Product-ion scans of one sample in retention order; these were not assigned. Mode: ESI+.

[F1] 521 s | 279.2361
Big peaks (over 20%): m/z 109.1017 / 123.1162 / 133.1004 / 135.1177 / 149.1307 / 159.1167 / 163.1145 / 173.1321 / 215.1774 / 233.1912
Mid-size peaks (5 to 20%): m/z 109.0657 / 137.1329 / 139.1215 / 149.0250 / 153.1267 / 175.1454 / 209.1549 / 223.0972

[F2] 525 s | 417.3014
Big peaks (over 20%): m/z 417.2971
Mid-size peaks (5 to 20%): m/z 129.0699 / 168.0978 / 176.0588 / 193.1190 / 216.1734 / 237.1080 / 283.1734 / 296.0785 / 375.2314 / 396.8804 / 397.3800 / 415.2078 / 415.2943
Small peaks (up to 5%): m/z 215.1424 / 234.9221 / 346.9142 / 414.2983

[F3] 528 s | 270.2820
Big peaks (over 20%): m/z 270.2792
Mid-size peaks (5 to 20%): m/z 117.9445 / 125.1327 / 148.0819 / 158.9181 / 261.1116 / 268.1390

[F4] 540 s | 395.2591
Big peaks (over 20%): m/z 393.2116 / 395.2543
Small peaks (up to 5%): m/z 203.0694 / 207.0874 / 218.0943 / 237.1450 / 255.8939 / 262.9287 / 267.1563 / 268.8274 / 315.1610 / 327.2336 / 327.9527 / 331.1967 / 337.1844 / 349.1978 / 375.3229 / 393.2635

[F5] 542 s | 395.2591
Big peaks (over 20%): m/z 395.2547
Mid-size peaks (5 to 20%): m/z 393.2076
Small peaks (up to 5%): m/z 124.0823 / 133.0658 / 158.9886 / 163.1200 / 172.1157 / 187.0672 / 209.1198 / 319.9375 / 327.2274 / 328.2295 / 329.2383 / 331.2077 / 333.1879 / 374.1943 / 374.2444 / 393.2940

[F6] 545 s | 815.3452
Big peaks (over 20%): m/z 172.1144 / 439.1312 / 440.1353 / 441.1306 / 442.1337
Mid-size peaks (5 to 20%): m/z 116.0521 / 117.0623 / 140.1437 / 158.9668 / 200.1560 / 285.0244 / 337.8709 / 393.0638 / 423.4630 / 441.2018 / 443.1306 / 494.8338 / 815.3450

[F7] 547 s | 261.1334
Big peaks (over 20%): m/z 261.1313
Mid-size peaks (5 to 20%): m/z 131.0009 / 163.1477 / 199.1355 / 203.1769 / 219.1002 / 220.1028 / 241.2038 / 242.9810 / 259.0800 / 259.2842

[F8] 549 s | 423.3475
Big peaks (over 20%): m/z 423.3453
Mid-size peaks (5 to 20%): m/z 159.1266 / 182.1331 / 195.1348 / 219.0945 / 220.9364 / 221.1198 / 226.9501 / 248.1419 / 286.7780 / 288.9224 / 294.1747 / 297.0932 / 310.2521 / 324.3266 / 331.2147 / 421.3322 / 421.3698

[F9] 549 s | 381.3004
Big peaks (over 20%): m/z 109.1033 / 381.2970
Mid-size peaks (5 to 20%): m/z 110.1041 / 116.0506 / 128.1154 / 187.0535 / 226.9454 / 245.1200 / 301.1404 / 335.1265 / 363.3040 / 365.3513 / 379.2002

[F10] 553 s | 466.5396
Big peaks (over 20%): m/z 386.2418 / 466.5351
Mid-size peaks (5 to 20%): m/z 177.0912 / 464.1497
Small peaks (up to 5%): m/z 179.0711 / 193.0853 / 231.0377 / 242.2875 / 308.3029 / 356.3511 / 385.2254 / 387.2466 / 388.2469 / 445.3715 / 446.3815 / 463.3043 / 463.7725 / 464.3057

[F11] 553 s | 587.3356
Big peaks (over 20%): m/z 587.3335
Mid-size peaks (5 to 20%): m/z 158.9639 / 175.9164 / 185.1451 / 210.0963 / 219.0739 / 220.0797 / 233.1142 / 251.1318 / 303.2297 / 361.2020 / 366.2435 / 367.2364 / 455.8616 / 520.2467 / 541.3622 / 566.8811 / 585.4551

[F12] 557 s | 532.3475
Big peaks (over 20%): m/z 532.3457
Mid-size peaks (5 to 20%): m/z 105.0630 / 125.0705 / 187.1377 / 200.2040 / 212.1027 / 226.9588 / 268.2728 / 361.1753 / 362.9283 / 466.8671 / 488.2827 / 515.3741 / 529.3155 / 529.3752 / 529.4114 / 530.3240 / 530.8250

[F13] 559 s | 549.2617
Big peaks (over 20%): m/z 549.2570
Mid-size peaks (5 to 20%): m/z 177.1058 / 204.1168 / 223.1481 / 226.9482 / 261.1148 / 284.2962 / 286.3431 / 296.1229 / 314.1898 / 317.2101 / 333.0747 / 509.9851 / 534.3378 / 545.7690 / 546.3773 / 547.3215 / 547.3535

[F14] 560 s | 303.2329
Big peaks (over 20%): m/z 107.0817 / 113.0603 / 118.8757 / 127.8452 / 147.1126 / 149.0230 / 171.1352 / 212.2418 / 217.1958 / 226.9573 / 228.1971 / 237.2214 / 241.2039 / 259.2021 / 269.1699 / 272.2507 / 281.1302 / 301.1258

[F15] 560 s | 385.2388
Big peaks (over 20%): m/z 385.2338
Mid-size peaks (5 to 20%): m/z 140.1423 / 177.0212 / 184.8879 / 217.2017 / 259.0803 / 303.2226 / 308.3307 / 325.3342 / 339.1601 / 348.3242 / 355.1874 / 364.1881 / 365.3472 / 382.3171 / 382.4435 / 383.2378 / 383.3228

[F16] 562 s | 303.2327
Big peaks (over 20%): m/z 303.2292
Mid-size peaks (5 to 20%): m/z 149.0984 / 271.1586 / 273.1216 / 287.2061 / 301.1252
Small peaks (up to 5%): m/z 103.0596 / 120.0873 / 161.0930 / 220.0144 / 231.2070 / 241.1937 / 259.2822 / 268.8632 / 277.1385 / 299.1821 / 299.3233 / 301.2405

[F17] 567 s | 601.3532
Big peaks (over 20%): m/z 380.2544 / 601.3461
Mid-size peaks (5 to 20%): m/z 56.0466 / 133.0840 / 220.0760 / 226.9484 / 227.1013 / 232.0974 / 252.0534 / 270.1862 / 317.1421 / 371.4582 / 379.9125 / 381.2557 / 412.2307 / 533.2715 / 562.7984 / 573.2748

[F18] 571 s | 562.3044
Big peaks (over 20%): m/z 158.9634 / 341.2110 / 342.2139 / 562.3008
Mid-size peaks (5 to 20%): m/z 173.0814 / 226.9518 / 244.0788 / 246.1575 / 294.9443 / 373.1763 / 427.8729 / 430.9191 / 518.2333 / 547.3385 / 559.1208 / 559.5580 / 560.3942 / 560.5710

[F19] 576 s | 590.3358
Big peaks (over 20%): m/z 243.0729 / 244.0789 / 369.2387 / 590.3300
Mid-size peaks (5 to 20%): m/z 117.9987 / 177.1140 / 191.1333 / 209.1207 / 252.8755 / 253.8257 / 370.2389 / 371.1745 / 451.3479 / 487.3205 / 508.5262 / 525.2940 / 588.3242 / 588.4536

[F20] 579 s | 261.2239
Big peaks (over 20%): m/z 111.0801 / 159.1339 / 161.1332 / 163.1538 / 165.1592 / 177.1614 / 205.1330 / 219.0942 / 243.2136 / 258.1009 / 258.2768 / 259.0803 / 259.2756 / 261.2217

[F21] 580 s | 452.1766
Big peaks (over 20%): m/z 172.1165 / 452.1725
Mid-size peaks (5 to 20%): m/z 45.0301 / 116.0517 / 117.0548 / 130.9917 / 201.0268 / 247.0722 / 248.0805 / 249.0764 / 250.0729 / 277.9138 / 281.0515 / 351.2266 / 359.1809 / 366.1117 / 373.2317 / 409.4777

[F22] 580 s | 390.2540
Big peaks (over 20%): m/z 172.1141
Mid-size peaks (5 to 20%): m/z 116.0556 / 125.9085 / 139.1128 / 149.0229 / 151.0288 / 151.9668 / 173.1212 / 174.1160 / 175.1173 / 184.8850 / 188.9658 / 252.8717 / 331.2105 / 387.1996 / 388.2419 / 390.2529
Small peaks (up to 5%): m/z 155.0338

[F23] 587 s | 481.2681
Big peaks (over 20%): m/z 173.1502 / 479.3443 / 481.2645
Mid-size peaks (5 to 20%): m/z 149.0226 / 149.0566 / 181.1214 / 237.2115 / 242.2824 / 259.1116 / 263.1632 / 266.1837 / 359.2029 / 413.2506 / 433.3635 / 461.3443 / 478.5817

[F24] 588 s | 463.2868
Big peaks (over 20%): m/z 129.0514 / 158.9704 / 171.1164 / 199.0957 / 214.0773 / 228.0792 / 242.2829 / 324.1929 / 327.2228 / 341.2548 / 346.2502 / 389.7129 / 393.2114 / 406.2740 / 409.4609 / 447.3560 / 460.3105 / 461.3143

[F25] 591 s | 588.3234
Big peaks (over 20%): m/z 119.0516 / 155.0979 / 178.0957 / 226.9476 / 267.1812 / 272.1739 / 367.1494 / 367.2206 / 368.2324 / 369.2416 / 383.1616 / 384.1699 / 385.1634 / 399.1912 / 575.4237 / 584.9811 / 585.8815 / 586.2900

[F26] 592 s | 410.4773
Big peaks (over 20%): m/z 410.4734
Mid-size peaks (5 to 20%): m/z 156.9906 / 224.0423 / 232.1451 / 242.0568 / 243.0672 / 258.0394 / 259.0365 / 260.0347 / 274.9258 / 301.1461 / 333.2664 / 349.1703 / 349.2633 / 369.8709 / 385.8726 / 408.7846

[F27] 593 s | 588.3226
Big peaks (over 20%): m/z 243.0732 / 246.1234 / 272.1756 / 273.1767 / 365.1567 / 367.2238 / 368.2283 / 383.1621 / 399.1970 / 402.2133 / 459.3207
Mid-size peaks (5 to 20%): m/z 138.0789 / 157.1043 / 207.1267 / 216.1115 / 263.0923 / 296.0949 / 519.2560

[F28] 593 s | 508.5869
Big peaks (over 20%): m/z 109.1027 / 149.0591 / 156.0908 / 157.1417 / 226.2258 / 229.0690 / 259.0732 / 287.1513 / 306.9107 / 314.2385 / 315.7288 / 342.1847 / 464.2102 / 466.2068 / 474.2341 / 505.3437 / 505.4107 / 506.5633

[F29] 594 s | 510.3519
Big peaks (over 20%): m/z 507.3281 / 507.8078 / 508.5803
Mid-size peaks (5 to 20%): m/z 124.0884 / 166.0961 / 229.2196 / 248.0720 / 256.3101 / 271.1675 / 282.3127 / 307.8024 / 342.2186 / 343.1321 / 409.1630 / 429.0784 / 471.3264 / 480.2722 / 508.3287

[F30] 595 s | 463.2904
Big peaks (over 20%): m/z 173.0900 / 189.0831 / 273.8249 / 315.8950 / 363.1700 / 385.2905 / 389.2102 / 393.2051 / 394.2198 / 401.2360 / 443.2264 / 461.4212 / 463.2852
Mid-size peaks (5 to 20%): m/z 262.9309 / 381.1574 / 382.2498 / 423.1554 / 461.2640

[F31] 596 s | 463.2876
Big peaks (over 20%): m/z 141.9593 / 157.1043 / 158.9604 / 159.0031 / 226.9477 / 242.2799 / 266.2097 / 327.1520 / 338.1631 / 340.1273 / 360.1427 / 379.1361 / 394.8365 / 394.9789 / 408.2057 / 419.3896 / 419.7402 / 431.7744

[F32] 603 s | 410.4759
Big peaks (over 20%): m/z 408.2928 / 410.4709
Mid-size peaks (5 to 20%): m/z 147.0811 / 158.1894 / 169.9967 / 186.2214 / 196.9791 / 214.2496 / 219.1767 / 224.0508 / 225.0605 / 272.8615 / 326.2246 / 347.1587 / 367.2283 / 372.2138 / 407.1819 / 408.2002

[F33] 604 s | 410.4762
Big peaks (over 20%): m/z 371.1589 / 408.2877 / 410.4725
Mid-size peaks (5 to 20%): m/z 97.1039 / 164.0818 / 195.1207 / 201.0749 / 223.1273 / 258.0403 / 258.0690 / 301.1454 / 341.1600 / 365.1454 / 368.2090 / 385.2484 / 392.3266 / 394.2168 / 398.0744

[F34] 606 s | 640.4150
Big peaks (over 20%): m/z 129.9803 / 153.0729 / 215.0550 / 226.9491 / 283.2639 / 311.3043 / 327.2068 / 337.1548 / 422.9845 / 438.1333 / 439.1502 / 536.2118 / 554.3003 / 570.3182 / 579.3559 / 597.4077 / 637.4221 / 640.4119

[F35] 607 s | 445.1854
Big peaks (over 20%): m/z 218.1039
Mid-size peaks (5 to 20%): m/z 116.0521 / 172.1151 / 187.0847 / 219.1080 / 220.1053 / 226.9460 / 276.1126 / 316.3100 / 341.2597 / 386.1477 / 442.3183 / 443.2257 / 443.2933 / 445.1839
Small peaks (up to 5%): m/z 373.4477 / 377.3224 / 381.2909

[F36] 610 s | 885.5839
Big peaks (over 20%): m/z 413.2658 / 495.3007 / 496.3043
Mid-size peaks (5 to 20%): m/z 414.2672 / 494.5655 / 495.5682 / 497.3061 / 885.5723

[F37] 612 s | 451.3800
Big peaks (over 20%): m/z 413.2658 / 414.2692 / 451.3759

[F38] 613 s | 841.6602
Big peaks (over 20%): m/z 413.2657 / 414.2697 / 451.3722
Mid-size peaks (5 to 20%): m/z 226.9506 / 301.1396 / 362.9245 / 415.2682 / 430.9169 / 449.3922 / 452.3809 / 455.2819 / 455.3164 / 771.4866
Small peaks (up to 5%): m/z 412.1887 / 450.3939 / 566.8944 / 634.8741 / 783.5364

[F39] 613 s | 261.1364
Big peaks (over 20%): m/z 203.0324 / 259.0772 / 259.1147 / 259.1476 / 259.2800

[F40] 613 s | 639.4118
Big peaks (over 20%): m/z 639.4074
Mid-size peaks (5 to 20%): m/z 226.9499 / 248.2045 / 286.0337 / 301.1714 / 311.2974 / 332.9225 / 417.3273 / 430.9178 / 435.8249 / 465.2906 / 466.2956 / 513.2668 / 569.3157 / 620.0598 / 636.4691 / 637.3982 / 637.4440

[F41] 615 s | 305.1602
Big peaks (over 20%): m/z 305.1570
Mid-size peaks (5 to 20%): m/z 149.1278 / 167.9821 / 238.9105 / 271.0148 / 281.0450 / 303.1031 / 303.1539 / 303.1781

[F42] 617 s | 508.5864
Big peaks (over 20%): m/z 508.5793
Mid-size peaks (5 to 20%): m/z 145.0660 / 157.0825 / 249.1933 / 262.8514 / 275.2076 / 306.9058 / 334.1840 / 351.1940 / 375.2769 / 506.5601
Small peaks (up to 5%): m/z 188.1057 / 188.9472 / 276.1161 / 371.9191 / 374.8953 / 384.0979 / 441.2871

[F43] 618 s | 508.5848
Big peaks (over 20%): m/z 508.5776
Mid-size peaks (5 to 20%): m/z 113.0564 / 122.0955 / 172.1131 / 174.9415 / 185.9559 / 226.9498 / 256.2623 / 256.2992 / 286.3137 / 316.8452 / 437.2416 / 448.4238 / 459.4424 / 465.3474 / 506.2623
Small peaks (up to 5%): m/z 240.2659 / 258.0538

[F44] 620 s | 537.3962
Big peaks (over 20%): m/z 265.9662 / 537.3921
Mid-size peaks (5 to 20%): m/z 129.9897 / 184.8938 / 196.1121 / 200.0638 / 213.1246 / 239.1599 / 266.9649 / 270.3156 / 336.9210 / 339.1965 / 445.3364 / 454.7882 / 469.9045 / 534.5971 / 535.1724 / 535.3251

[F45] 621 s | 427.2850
Big peaks (over 20%): m/z 226.9511 / 427.2829
Mid-size peaks (5 to 20%): m/z 158.9669 / 224.0484 / 239.2522 / 253.1958 / 258.0349 / 259.0384 / 260.0330 / 275.1452 / 294.9540 / 311.2911 / 321.1528 / 385.1833 / 424.4800 / 425.2462 / 425.2762 / 425.4854

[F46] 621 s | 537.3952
Big peaks (over 20%): m/z 265.9634 / 284.2956 / 535.3218 / 537.3915
Mid-size peaks (5 to 20%): m/z 97.0650 / 140.1498 / 200.9514 / 226.9540 / 260.0749 / 294.9335 / 333.1122 / 339.1894 / 362.9270 / 368.1110 / 381.7931 / 396.2238 / 417.2471 / 524.8694

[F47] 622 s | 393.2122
Big peaks (over 20%): m/z 149.0233 / 150.0279 / 393.2109
Mid-size peaks (5 to 20%): m/z 158.0145 / 158.9665 / 159.1171 / 172.1150 / 308.8947 / 325.0520 / 362.1948 / 374.2338

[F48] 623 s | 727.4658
Big peaks (over 20%): m/z 727.4570
Mid-size peaks (5 to 20%): m/z 135.0036 / 159.1196 / 162.0497 / 226.9536 / 436.9031 / 437.2068 / 498.9171 / 524.8230 / 526.8368 / 592.8038 / 629.5275 / 649.4540 / 657.1392 / 660.7812 / 685.4193 / 720.0071 / 725.4172

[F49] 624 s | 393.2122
Big peaks (over 20%): m/z 393.2094
Mid-size peaks (5 to 20%): m/z 113.1329 / 149.0231 / 150.0302 / 172.1163 / 226.9573 / 251.0637 / 311.1341
Small peaks (up to 5%): m/z 123.0410 / 216.9303 / 240.9704 / 259.9152 / 267.1868 / 282.3218 / 286.0352 / 325.1387 / 364.9995 / 369.7862

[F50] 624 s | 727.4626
Big peaks (over 20%): m/z 727.4571
Mid-size peaks (5 to 20%): m/z 193.0041 / 220.1042 / 226.9796 / 234.1343 / 245.1150 / 316.2019 / 320.8605 / 365.8287 / 388.8447 / 456.8405 / 487.1386 / 651.8814 / 658.8021 / 685.4378 / 724.0165 / 725.0256 / 725.3953

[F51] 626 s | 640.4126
Big peaks (over 20%): m/z 135.0016 / 283.2687 / 435.1947 / 533.3436 / 569.4064 / 640.4063
Mid-size peaks (5 to 20%): m/z 184.8900 / 215.0849 / 284.8217 / 287.9636 / 303.8450 / 304.2058 / 323.1898 / 372.2240 / 409.1626 / 575.2953 / 575.3797 / 638.8948

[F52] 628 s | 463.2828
Big peaks (over 20%): m/z 214.2540 / 312.8390 / 463.2776
Mid-size peaks (5 to 20%): m/z 116.0499 / 156.0798 / 172.1140 / 189.0958 / 190.1279 / 226.9519 / 241.1529 / 243.9327 / 250.1755 / 325.0564 / 393.2166 / 398.0454 / 418.2948 / 452.2854 / 461.4011

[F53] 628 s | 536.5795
Big peaks (over 20%): m/z 536.5728
Mid-size peaks (5 to 20%): m/z 111.1186 / 122.0938 / 158.9644 / 171.9755 / 179.9867 / 225.1457 / 265.9567 / 280.8961 / 283.0246 / 284.2961 / 304.2476 / 315.1344 / 334.9536 / 371.1806 / 401.9418 / 453.7927 / 534.5609

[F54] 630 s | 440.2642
Big peaks (over 20%): m/z 180.1341 / 196.1132 / 260.0741 / 437.2369 / 438.2418 / 440.2609
Mid-size peaks (5 to 20%): m/z 139.1316 / 183.0001 / 197.1150 / 215.1202 / 226.9538 / 262.0631 / 275.1135 / 288.9171 / 289.1539 / 360.2030 / 376.3052 / 377.2996

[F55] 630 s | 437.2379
Big peaks (over 20%): m/z 196.1136 / 437.2348
Mid-size peaks (5 to 20%): m/z 133.9219 / 158.9671 / 183.0216 / 184.8864 / 260.0685 / 320.8607 / 370.2041 / 371.1681 / 397.2403 / 434.2837 / 435.3844
Small peaks (up to 5%): m/z 151.9068 / 195.0056 / 303.1833 / 321.8751 / 435.2354

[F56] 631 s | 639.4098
Big peaks (over 20%): m/z 639.4059
Mid-size peaks (5 to 20%): m/z 130.1695 / 226.9490 / 231.1025 / 252.9688 / 283.2690 / 300.9764 / 335.0520 / 363.9322 / 430.9146 / 443.3037 / 516.3582 / 569.3083 / 573.9790 / 636.3776 / 637.3331 / 637.3740 / 637.4142

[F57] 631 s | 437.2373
Big peaks (over 20%): m/z 196.1116 / 435.3797 / 437.2356
Mid-size peaks (5 to 20%): m/z 140.1409 / 152.1128 / 180.1336 / 183.9622 / 184.8884 / 248.0932 / 252.8754 / 260.0678 / 301.9888 / 349.3484 / 371.1789 / 417.3258 / 418.2491 / 421.3395 / 434.2862

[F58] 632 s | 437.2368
Big peaks (over 20%): m/z 260.0735 / 435.3827 / 437.2353
Mid-size peaks (5 to 20%): m/z 129.9856 / 165.0504 / 180.1629 / 184.8891 / 186.8880 / 196.1107 / 258.0371 / 314.1037 / 320.8626 / 331.1659 / 381.7478 / 396.1143 / 435.1340 / 435.2500 / 435.3313

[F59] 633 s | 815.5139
Big peaks (over 20%): m/z 226.9511 / 815.5123
Mid-size peaks (5 to 20%): m/z 201.9548 / 250.9283 / 257.3073 / 268.8484 / 379.9149 / 405.8567 / 409.1144 / 409.1466 / 456.8408 / 471.1321 / 498.3495 / 516.9100 / 566.8500 / 717.7786 / 718.8452 / 786.0385

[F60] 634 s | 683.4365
Big peaks (over 20%): m/z 683.4324
Mid-size peaks (5 to 20%): m/z 122.0953 / 135.0016 / 204.0728 / 209.0389 / 211.0967 / 229.0741 / 267.0829 / 284.2680 / 311.3031 / 342.9400 / 395.3147 / 447.9117 / 463.7667 / 498.9094 / 516.7607 / 612.4119 / 613.4120

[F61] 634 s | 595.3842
Big peaks (over 20%): m/z 525.2903 / 595.3806
Mid-size peaks (5 to 20%): m/z 151.1180 / 173.1152 / 208.9540 / 226.9490 / 252.8761 / 271.1504 / 283.1686 / 321.8605 / 336.9268 / 425.1878 / 459.7856 / 525.3573 / 526.2893 / 592.2986 / 592.3362 / 593.3266

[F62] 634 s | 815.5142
Big peaks (over 20%): m/z 226.9516 / 815.5131
Mid-size peaks (5 to 20%): m/z 159.9695 / 174.9317 / 184.1106 / 284.9931 / 374.3271 / 399.2890 / 418.8475 / 427.2625 / 427.3571 / 430.9063 / 435.2254 / 498.8987 / 524.8139 / 644.1569 / 682.7949 / 812.7849

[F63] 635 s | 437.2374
Big peaks (over 20%): m/z 437.2342
Mid-size peaks (5 to 20%): m/z 184.7754 / 184.8863 / 196.1100 / 206.9968 / 252.8763 / 258.0423 / 265.9523 / 320.8740 / 321.8630 / 324.3247 / 364.7867 / 373.3228 / 388.8487 / 395.1365 / 406.2094 / 435.2381 / 435.2791

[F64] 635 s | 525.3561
Big peaks (over 20%): m/z 320.8580 / 522.5957 / 523.5968 / 525.3544
Mid-size peaks (5 to 20%): m/z 142.0649 / 165.0683 / 181.2194 / 184.8896 / 205.1572 / 258.1506 / 264.0702 / 297.1441 / 339.1411 / 347.1907 / 393.2125 / 437.4739 / 522.8353 / 523.7229

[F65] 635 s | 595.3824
Big peaks (over 20%): m/z 595.3806
Mid-size peaks (5 to 20%): m/z 111.0431 / 252.8773 / 265.9783 / 297.1599 / 320.8615 / 327.1368 / 377.2277 / 388.8475 / 525.2839 / 525.3593 / 526.2897 / 526.3573 / 573.0542 / 587.4195 / 592.3326 / 593.3369 / 593.3574

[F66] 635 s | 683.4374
Big peaks (over 20%): m/z 683.4330
Mid-size peaks (5 to 20%): m/z 129.9879 / 130.9903 / 134.0966 / 158.9627 / 200.2475 / 226.9506 / 227.9580 / 275.9388 / 297.0742 / 315.2226 / 430.8978 / 433.3011 / 439.2821 / 506.5431 / 597.3254 / 617.3212 / 681.4234

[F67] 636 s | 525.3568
Big peaks (over 20%): m/z 522.5953 / 523.6024 / 525.3531
Mid-size peaks (5 to 20%): m/z 160.1231 / 184.8877 / 185.8889 / 197.9760 / 211.1315 / 258.1335 / 294.8595 / 298.1489 / 355.2273 / 387.1243 / 388.8505 / 442.1691 / 483.2206 / 523.2805 / 523.3196

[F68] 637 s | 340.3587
Big peaks (over 20%): m/z 340.3565
Mid-size peaks (5 to 20%): m/z 116.1178 / 127.0419 / 202.9855 / 238.0082
Small peaks (up to 5%): m/z 206.9340 / 256.2615 / 279.1447 / 323.1757 / 327.2018 / 334.1639

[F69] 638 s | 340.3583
Big peaks (over 20%): m/z 340.3582
Small peaks (up to 5%): m/z 105.0700 / 119.9792 / 133.0879 / 177.1126 / 184.8950 / 186.8943 / 195.1001 / 201.0455 / 207.1175 / 258.1064 / 269.1720 / 270.9771 / 300.1799 / 301.2151 / 303.2076 / 321.7538 / 327.2310

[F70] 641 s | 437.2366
Big peaks (over 20%): m/z 437.2349
Mid-size peaks (5 to 20%): m/z 96.0740 / 165.0148 / 167.9908 / 173.1206 / 184.8910 / 214.9101 / 252.8773 / 279.0419 / 304.9738 / 359.1916 / 373.1888 / 394.1844 / 402.2573 / 434.2384 / 434.2923 / 434.4084 / 435.2220

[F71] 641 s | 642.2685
Big peaks (over 20%): m/z 226.9492 / 639.4085 / 640.4100
Mid-size peaks (5 to 20%): m/z 131.1659 / 158.9651 / 171.0740 / 200.9467 / 233.0793 / 283.2635 / 311.2741 / 368.2426 / 406.9163 / 437.2046 / 442.8710 / 507.3100 / 510.8750 / 533.5696 / 639.8925

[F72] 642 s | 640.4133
Big peaks (over 20%): m/z 226.9524 / 570.3246 / 640.4108
Mid-size peaks (5 to 20%): m/z 159.0775 / 172.0775 / 232.9760 / 259.1367 / 262.1888 / 265.9571 / 301.2184 / 320.8655 / 359.2104 / 378.8262 / 401.9380 / 422.2145 / 442.3075 / 607.3999 / 623.3935

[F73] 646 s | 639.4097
Big peaks (over 20%): m/z 158.9669 / 569.3127 / 639.4084
Mid-size peaks (5 to 20%): m/z 108.0805 / 165.0556 / 171.0244 / 191.0987 / 226.9518 / 227.9482 / 261.1281 / 353.0291 / 430.9045 / 490.3373 / 512.2698 / 570.3178 / 575.3768 / 591.9864 / 636.4615

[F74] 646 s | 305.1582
Big peaks (over 20%): m/z 305.1566
Mid-size peaks (5 to 20%): m/z 303.1011 / 303.1311
Small peaks (up to 5%): m/z 109.1015 / 143.9305 / 179.9680 / 200.0955 / 221.9918 / 231.0904 / 236.9838 / 237.1095 / 238.9115 / 261.1519 / 261.1809 / 264.1608 / 280.0363

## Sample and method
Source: Cyanobacteria
Mass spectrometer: maXis
Preparation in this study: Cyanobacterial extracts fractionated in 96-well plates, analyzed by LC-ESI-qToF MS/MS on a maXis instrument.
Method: LC-ESI-qToF MS/MS, maXis
Dataset: Cyanobacteria
Accession: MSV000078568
